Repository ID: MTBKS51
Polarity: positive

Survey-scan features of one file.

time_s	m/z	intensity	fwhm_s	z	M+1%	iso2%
969	431.316	3.5e1	5	-	-	-
970	656.560	1.2e2	6	-	-	-
970	507.446	1.1e2	20	-	-	-
970	477.399	9.3e1	15	-	-	-
970	601.526	8.6e1	4	-	-	-
970	617.557	8.4e1	6	-	-	-
970	920.674	3.7e1	7	-	-	-
970	760.563	3.7e1	4	-	-	-
970	410.341	1.4e2	40	-	-	-
970	630.562	1.3e2	6	-	-	-
970	648.615	1.3e2	9	-	-	-
970	512.394	1.2e2	17	-	-	-
970	545.450	1.2e2	9	-	-	-
970	660.615	1.1e2	13	-	-	-
970	423.338	9.4e1	4	-	-	-
970	517.427	9.3e1	10	-	-	-
970	698.586	8.7e1	5	-	-	-
970	623.595	8.6e1	10	-	-	-
970	499.380	8.2e1	25	-	-	-
970	658.592	8.1e1	3	-	-	-
970	664.652	7.1e1	4	-	-	-
970	143.961	7.0e1	9	-	-	-
970	712.595	6.9e1	7	-	-	-
970	533.360	6.4e1	5	-	-	-
970	692.657	6.0e1	4	-	-	-
970	469.423	6.0e1	3	-	-	-
970	223.984	6.0e1	7	-	-	-
970	392.301	5.0e1	5	-	-	-
970	442.413	4.4e1	3	-	-	-
970	403.287	3.6e1	3	-	-	-
971	549.496	1.2e2	5	-	-	-
971	547.469	1.2e2	13	-	-	-
971	644.584	1.1e2	14	-	-	-
971	451.379	8.8e1	14	-	-	-
971	613.496	7.4e1	3	-	-	-
971	616.434	6.6e1	6	-	-	-
971	394.337	6.5e1	6	-	-	-
971	397.324	6.1e1	9	-	-	-
971	319.290	5.7e1	6	-	-	-
971	389.273	4.7e1	5	-	-	-
